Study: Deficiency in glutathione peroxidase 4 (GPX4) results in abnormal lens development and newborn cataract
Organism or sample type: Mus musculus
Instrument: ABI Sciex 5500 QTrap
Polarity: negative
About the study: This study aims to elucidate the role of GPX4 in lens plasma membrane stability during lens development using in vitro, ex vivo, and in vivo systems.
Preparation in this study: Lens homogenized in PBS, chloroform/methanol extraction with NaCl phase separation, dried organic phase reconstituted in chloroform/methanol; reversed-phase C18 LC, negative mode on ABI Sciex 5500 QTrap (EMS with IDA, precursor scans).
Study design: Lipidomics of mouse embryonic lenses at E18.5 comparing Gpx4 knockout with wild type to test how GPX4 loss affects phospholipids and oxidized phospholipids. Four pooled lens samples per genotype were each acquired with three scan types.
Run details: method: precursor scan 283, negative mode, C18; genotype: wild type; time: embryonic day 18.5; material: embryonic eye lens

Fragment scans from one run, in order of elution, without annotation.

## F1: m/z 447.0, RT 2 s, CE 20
[446.9, 100]
[406.9, 27]
[386.9, 27]
[347.0, 27]
[426.9, 25]
[303.0, 25]
[366.9, 21]
[323.0, 21]
[343.0, 17]
[319.0, 14]

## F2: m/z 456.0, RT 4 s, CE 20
[455.9, 100]
[395.9, 48]
[415.9, 30]
[332.0, 26]
[312.0, 24]
[327.9, 22]
[416.1, 22]
[153.0, 17]
[326.1, 17]
[199.1, 16]

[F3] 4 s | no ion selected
[431.6, 100]

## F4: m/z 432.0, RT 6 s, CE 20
[413.7, 100]
[175.0, 97]
[431.9, 86]
[155.0, 31]
[372.0, 29]
[219.0, 24]
[346.0, 22]
[172.1, 21]
[180.9, 19]
[312.0, 19]

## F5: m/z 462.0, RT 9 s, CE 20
[461.9, 100]
[441.9, 48]
[314.0, 33]
[306.0, 31]
[289.0, 27]
[382.0, 27]
[421.9, 22]
[462.4, 22]
[318.0, 21]
[225.0, 20]

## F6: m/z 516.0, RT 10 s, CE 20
[515.9, 100]
[497.7, 46]
[345.9, 34]
[324.0, 30]
[352.0, 30]
[334.0, 29]
[392.0, 26]
[372.0, 24]
[475.9, 24]
[197.0, 23]

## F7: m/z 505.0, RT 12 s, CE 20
[504.9, 100]
[341.0, 74]
[361.0, 51]
[380.9, 35]
[464.9, 34]
[444.9, 30]
[484.9, 30]
[320.9, 17]
[401.0, 16]
[424.9, 16]

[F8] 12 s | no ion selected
[788.7, 100]

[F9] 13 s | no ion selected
[561.6, 100]

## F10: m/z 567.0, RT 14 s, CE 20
[566.9, 100]
[466.9, 29]
[526.9, 26]
[422.9, 23]
[352.9, 22]
[403.0, 22]
[506.9, 21]
[547.0, 20]
[379.0, 19]
[383.0, 19]

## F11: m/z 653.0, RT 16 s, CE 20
[652.9, 100]
[508.9, 31]
[448.9, 25]
[355.0, 23]
[468.9, 22]
[401.4, 21]
[361.0, 19]
[632.8, 18]
[424.9, 18]
[345.0, 17]

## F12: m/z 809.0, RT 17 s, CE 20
[624.9, 100]
[808.8, 95]
[604.8, 67]
[315.1, 60]
[518.9, 60]
[584.9, 58]
[790.9, 58]
[499.0, 53]
[553.0, 51]
[383.0, 44]
